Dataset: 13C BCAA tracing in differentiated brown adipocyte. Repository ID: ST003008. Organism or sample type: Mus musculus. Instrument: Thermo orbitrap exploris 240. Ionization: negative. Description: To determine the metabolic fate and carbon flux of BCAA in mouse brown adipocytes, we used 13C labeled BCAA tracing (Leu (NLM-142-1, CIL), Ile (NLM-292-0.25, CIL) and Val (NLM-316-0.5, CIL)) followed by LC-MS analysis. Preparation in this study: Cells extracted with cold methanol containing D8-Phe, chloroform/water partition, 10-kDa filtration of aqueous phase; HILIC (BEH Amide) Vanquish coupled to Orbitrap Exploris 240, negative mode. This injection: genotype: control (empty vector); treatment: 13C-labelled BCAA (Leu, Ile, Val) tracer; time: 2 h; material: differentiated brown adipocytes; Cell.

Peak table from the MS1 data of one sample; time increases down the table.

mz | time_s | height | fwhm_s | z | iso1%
437.221 | 33 | 1.1e5 | 2 | - | -
81.297 | 33 | 1.1e5 | 2 | - | -
315.137 | 33 | 1.1e5 | 2 | - | -
425.109 | 33 | 8.3e4 | 2 | - | -
280.117 | 33 | 7.9e4 | 3 | - | -
212.002 | 34 | 9.6e5 | 3 | - | -
393.171 | 34 | 7.6e5 | 3 | 1 | 22
179.989 | 34 | 7.0e5 | 12 | - | -
396.146 | 34 | 6.1e5 | 4 | 1 | 21
467.305 | 34 | 5.3e5 | 3 | - | -
183.012 | 34 | 3.1e5 | 3 | - | -
337.185 | 34 | 2.3e5 | 4 | - | -
637.360 | 34 | 2.0e5 | 2 | - | -
282.057 | 34 | 2.0e5 | 3 | - | -
94.005 | 34 | 1.7e5 | 87 | - | -
437.258 | 34 | 1.6e5 | 2 | - | -
659.343 | 34 | 1.5e5 | 2 | - | -
412.120 | 34 | 1.5e5 | 3 | - | -
111.947 | 34 | 1.4e5 | 31 | - | -
236.109 | 34 | 1.4e5 | 3 | - | -
201.966 | 34 | 1.3e5 | 7 | - | -
217.018 | 34 | 1.2e5 | 5 | - | -
198.005 | 34 | 8.4e4 | 2 | - | -
215.002 | 34 | 8.4e4 | 3 | - | -
122.000 | 34 | 8.3e4 | 11 | - | -
382.130 | 35 | 4.8e5 | 3 | - | -
73.029 | 35 | 4.5e5 | 26 | - | -
379.156 | 35 | 3.9e5 | 2 | - | -
323.169 | 35 | 3.8e5 | 4 | - | -
149.995 | 35 | 1.4e5 | 13 | - | -
135.971 | 35 | 1.2e5 | 13 | - | -
243.899 | 35 | 9.9e4 | 4 | - | -
241.968 | 35 | 7.2e4 | 4 | - | -
165.023 | 35 | 6.9e4 | 3 | - | -
617.080 | 35 | 5.7e5 | 4 | 1 | 57
309.153 | 35 | 4.1e5 | 4 | - | -
491.015 | 35 | 1.0e5 | 15 | - | -
265.112 | 35 | 8.1e4 | 4 | - | -
166.040 | 36 | 1.0e6 | 3 | - | -
167.038 | 36 | 7.4e5 | 6 | - | -
236.096 | 36 | 6.5e5 | 3 | - | -
571.096 | 36 | 6.3e5 | 3 | - | -
295.137 | 36 | 3.9e5 | 4 | - | -
126.953 | 36 | 3.2e5 | 4 | - | -
794.407 | 36 | 3.1e5 | 3 | - | -
326.991 | 36 | 2.1e5 | 4 | - | -
324.016 | 36 | 1.1e5 | 4 | - | -
297.047 | 37 | 9.7e5 | 3 | - | -
91.022 | 37 | 9.4e5 | 3 | - | -
493.405 | 37 | 2.0e5 | 5 | - | -
91.021 | 37 | 1.8e5 | 3 | - | -
416.022 | 37 | 1.6e5 | 4 | - | -
266.120 | 38 | 8.4e5 | 3 | - | -
232.925 | 38 | 7.4e5 | 4 | - | -
221.155 | 38 | 7.1e5 | 3 | - | -
390.240 | 38 | 5.7e5 | 3 | - | -
203.086 | 38 | 4.7e5 | 10 | - | -
203.087 | 38 | 4.5e5 | 7 | - | -
251.060 | 38 | 4.2e5 | 3 | - | -
179.038 | 38 | 4.1e5 | 10 | - | -
281.125 | 38 | 3.5e5 | 3 | - | -
242.056 | 38 | 2.6e5 | 4 | - | -
119.017 | 38 | 2.2e5 | 23 | - | -
292.946 | 38 | 1.6e5 | 9 | - | -
233.924 | 38 | 1.2e5 | 7 | - | -
212.075 | 38 | 1.2e5 | 10 | - | -
116.921 | 38 | 9.9e4 | 10 | - | -
180.030 | 38 | 9.9e4 | 10 | - | -
374.894 | 38 | 9.5e4 | 9 | - | -
209.045 | 38 | 7.6e4 | 16 | - | -
203.074 | 39 | 1.0e6 | 5 | - | -
224.028 | 39 | 8.8e5 | 3 | - | -
126.996 | 39 | 6.9e5 | 3 | - | -
299.027 | 39 | 6.8e5 | 4 | - | -
113.991 | 39 | 6.0e5 | 10 | - | -
285.044 | 39 | 4.9e5 | 6 | - | -
314.928 | 39 | 4.1e5 | 3 | - | -
254.961 | 39 | 3.8e5 | 4 | - | -
158.939 | 39 | 3.1e5 | 13 | - | -
114.995 | 39 | 2.9e5 | 10 | - | -
154.947 | 39 | 2.3e5 | 6 | - | -
139.007 | 39 | 2.1e5 | 3 | - | -
201.071 | 39 | 1.8e5 | 10 | - | -
138.971 | 39 | 1.7e5 | 10 | - | -
265.075 | 39 | 1.6e5 | 15 | - | -
133.066 | 39 | 1.5e5 | 3 | - | -
232.979 | 39 | 1.4e5 | 8 | - | -
396.931 | 39 | 1.3e5 | 5 | - | -
80.917 | 39 | 1.3e5 | 10 | - | -
131.944 | 39 | 1.1e5 | 12 | - | -
181.992 | 39 | 9.9e4 | 4 | - | -
82.954 | 40 | 5.1e5 | 5 | - | -
111.020 | 40 | 4.0e5 | 6 | - | -
377.073 | 40 | 2.9e5 | 3 | - | -
120.057 | 40 | 1.6e5 | 3 | - | -
84.951 | 40 | 1.6e5 | 5 | - | -
166.015 | 40 | 1.5e5 | 9 | - | -
196.994 | 40 | 1.1e5 | 9 | - | -
155.961 | 40 | 7.4e4 | 9 | - | -
209.933 | 40 | 7.4e4 | 11 | - | -
286.044 | 40 | 7.2e4 | 6 | - | -
165.056 | 41 | 7.9e5 | 3 | - | -
246.008 | 41 | 6.5e5 | 4 | - | -
155.071 | 41 | 3.4e5 | 5 | - | -
241.087 | 41 | 2.3e5 | 4 | - | -
137.941 | 41 | 2.1e5 | 6 | - | -
243.052 | 41 | 2.1e5 | 5 | - | -
188.986 | 41 | 1.7e5 | 8 | - | -
204.954 | 41 | 1.4e5 | 23 | - | -
483.297 | 41 | 1.4e5 | 5 | - | -
89.024 | 42 | 1.0e6 | 9 | - | -
350.208 | 42 | 9.6e5 | 4 | - | -
149.010 | 42 | 9.1e5 | 4 | - | -
225.008 | 42 | 8.8e5 | 3 | - | -
166.044 | 42 | 7.6e5 | 4 | - | -
130.944 | 42 | 7.1e5 | 12 | - | -
115.921 | 42 | 6.4e5 | 10 | - | -
135.945 | 42 | 6.3e5 | 6 | - | -
119.947 | 42 | 5.1e5 | 79 | - | -
155.062 | 42 | 2.4e5 | 4 | - | -
200.047 | 42 | 2.2e5 | 4 | - | -
121.972 | 42 | 1.7e5 | 8 | - | -
135.921 | 42 | 1.0e5 | 4 | - | -
100.934 | 42 | 9.6e4 | 12 | - | -
144.046 | 42 | 8.2e5 | 3 | - | -
177.056 | 42 | 5.3e5 | 4 | - | -
193.087 | 42 | 2.8e5 | 5 | - | -
79.957 | 42 | 2.7e5 | 17 | - | -
98.025 | 42 | 2.1e5 | 6 | - | -
305.197 | 42 | 2.1e5 | 3 | - | -
164.986 | 42 | 1.8e5 | 8 | - | -
121.944 | 42 | 1.6e5 | 38 | - | -
92.928 | 42 | 9.0e4 | 5 | - | -
202.069 | 43 | 8.9e5 | 4 | - | -
461.312 | 43 | 8.0e5 | 4 | - | -
177.041 | 43 | 7.3e5 | 6 | - | -
365.267 | 43 | 6.2e5 | 4 | - | -
269.212 | 43 | 5.9e5 | 4 | - | -
202.091 | 43 | 5.1e5 | 4 | - | -
485.312 | 43 | 4.2e5 | 3 | - | -
235.182 | 43 | 3.5e5 | 4 | - | -
340.210 | 43 | 3.3e5 | 4 | - | -
183.103 | 43 | 2.3e5 | 4 | - | -
327.182 | 43 | 2.0e5 | 3 | - | -
179.071 | 43 | 1.9e5 | 9 | - | -
345.264 | 43 | 1.7e5 | 5 | - | -
238.959 | 44 | 4.7e5 | 3 | - | -
344.219 | 44 | 3.6e5 | 3 | - | -
307.176 | 44 | 3.1e5 | 3 | - | -
134.895 | 44 | 2.7e5 | 11 | - | -
267.091 | 44 | 2.0e5 | 16 | - | -
151.043 | 44 | 1.9e5 | 4 | - | -
193.051 | 44 | 1.6e5 | 6 | - | -
143.071 | 44 | 8.4e4 | 6 | - | -
112.052 | 44 | 7.5e4 | 21 | - | -
229.145 | 45 | 8.9e5 | 4 | - | -
225.927 | 45 | 8.3e5 | 4 | - | -
316.921 | 45 | 8.2e5 | 5 | - | -
243.899 | 45 | 5.7e5 | 5 | - | -
143.991 | 45 | 4.6e5 | 16 | - | -
401.899 | 45 | 3.1e5 | 3 | - | -
332.895 | 45 | 3.1e5 | 5 | - | -
236.992 | 45 | 2.9e5 | 6 | - | -
235.974 | 45 | 2.8e5 | 7 | - | -
217.878 | 45 | 2.5e5 | 5 | - | -
116.973 | 45 | 2.4e5 | 9 | - | -
223.020 | 45 | 2.4e5 | 8 | - | -
245.895 | 45 | 2.3e5 | 3 | - | -
284.970 | 45 | 2.1e5 | 4 | - | -
417.873 | 45 | 2.0e5 | 3 | - | -
210.946 | 45 | 1.4e5 | 3 | - | -
148.970 | 45 | 9.0e4 | 7 | - | -
502.850 | 45 | 7.6e4 | 3 | - | -
127.001 | 45 | 7.0e4 | 4 | - | -
244.897 | 46 | 8.6e5 | 3 | - | -
158.977 | 46 | 7.8e5 | 6 | 1 | 7
163.040 | 46 | 7.0e5 | 7 | 1 | 8
206.961 | 46 | 6.6e5 | 7 | 1 | 7
162.940 | 46 | 3.4e5 | 36 | - | -
253.111 | 46 | 3.3e5 | 4 | - | -
124.984 | 46 | 2.4e5 | 6 | - | -
287.945 | 46 | 1.6e5 | 5 | - | -
247.918 | 46 | 1.6e5 | 6 | - | -
286.968 | 46 | 1.4e5 | 5 | - | -
237.080 | 46 | 1.1e5 | 8 | - | -
292.015 | 47 | 1.7e5 | 6 | - | -
169.017 | 47 | 1.6e5 | 6 | - | -
248.080 | 47 | 1.3e5 | 6 | - | -
355.010 | 47 | 1.1e5 | 5 | - | -
294.012 | 47 | 1.1e5 | 4 | - | -
357.007 | 47 | 6.8e4 | 8 | - | -
126.936 | 47 | 2.6e5 | 10 | - | -
128.933 | 47 | 1.5e5 | 9 | - | -
289.959 | 47 | 1.2e5 | 7 | - | -
283.037 | 47 | 1.0e5 | 13 | - | -
156.963 | 47 | 1.0e5 | 4 | - | -
299.082 | 48 | 1.8e5 | 8 | - | -
205.959 | 48 | 1.2e5 | 9 | - | -
167.837 | 48 | 8.0e4 | 7 | - | -
185.009 | 48 | 7.4e4 | 5 | - | -
